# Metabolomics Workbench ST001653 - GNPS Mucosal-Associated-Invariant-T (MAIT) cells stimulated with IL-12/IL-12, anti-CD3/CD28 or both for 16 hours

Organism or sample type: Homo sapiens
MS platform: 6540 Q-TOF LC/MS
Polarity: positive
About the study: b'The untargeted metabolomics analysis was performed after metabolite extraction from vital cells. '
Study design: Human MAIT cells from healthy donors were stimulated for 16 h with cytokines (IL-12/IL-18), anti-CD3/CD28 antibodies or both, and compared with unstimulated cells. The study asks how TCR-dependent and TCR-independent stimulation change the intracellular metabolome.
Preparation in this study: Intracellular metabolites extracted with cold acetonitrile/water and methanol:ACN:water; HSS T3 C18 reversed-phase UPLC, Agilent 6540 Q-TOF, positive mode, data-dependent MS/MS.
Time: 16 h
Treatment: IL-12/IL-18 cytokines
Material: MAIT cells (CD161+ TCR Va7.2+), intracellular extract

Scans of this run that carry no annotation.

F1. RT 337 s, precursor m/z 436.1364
119.1257 180
125.0396 999
140.8601 186
233.0571 314
299.9733 351
334.3100 208
359.0814 244
374.7736 581
376.7938 576
386.7146 240

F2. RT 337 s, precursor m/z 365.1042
74.9303 184
203.0568 711
224.0489 435
244.8595 746
256.0526 230
262.8947 999
288.8245 809
349.7385 637
355.9536 188
365.1088 489

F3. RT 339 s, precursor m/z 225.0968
94.9781 812
96.9650 540
113.9625 960
134.8999 135
137.8822 709
139.9649 501
141.9327 999
156.8909 791
163.9933 873
186.0306 900

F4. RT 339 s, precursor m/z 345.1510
105.0586 91
136.0595 725
154.9483 66
178.0656 300
217.0842 393
223.8563 42
278.3053 999
286.8477 407
318.9673 232
341.4217 315

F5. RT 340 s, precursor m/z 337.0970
84.9571 522
136.0612 893
155.0692 812
173.8720 999
221.8668 228
254.1499 210
275.9931 601
305.8280 681
334.7939 637
334.8155 185

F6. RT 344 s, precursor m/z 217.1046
80.9483 349
83.0481 346
112.9896 170
128.9439 353
136.9304 999
137.9222 255
152.9805 367
172.1099 350
198.9319 181
217.1006 182

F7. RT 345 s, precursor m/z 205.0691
97.0651 700
97.0924 86
138.9635 945
139.0064 67
145.9095 999
145.9505 92
160.9884 97
166.9594 238
188.9358 969
189.0009 55

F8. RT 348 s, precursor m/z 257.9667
96.9384 330
113.1211 124
114.0638 999
114.0954 102
123.0784 364
188.8895 653
198.9306 637
199.1693 168
216.9401 340
218.8645 67

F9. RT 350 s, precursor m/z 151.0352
66.0179 212
68.9816 999
69.9184 120
69.9817 220
70.8853 79
70.9789 164
80.9441 257
84.9377 167
100.9408 121
110.0711 199

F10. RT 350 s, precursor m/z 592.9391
94.0309 914
136.0608 999
312.8329 532
425.8582 662
436.9556 188
475.8886 829
514.1324 297
558.6859 276
560.9163 280
573.7620 235

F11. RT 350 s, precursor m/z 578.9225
135.9483 458
136.0645 999
137.0641 719
232.0782 829
311.9551 896
353.1216 438
462.9363 611
482.7488 427
498.4166 573
560.9099 956

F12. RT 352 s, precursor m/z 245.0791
72.9369 700
73.9366 436
86.0956 999
96.9359 801
96.9597 701
176.8658 266
177.0603 375
178.9194 190
188.9046 617
189.0741 158
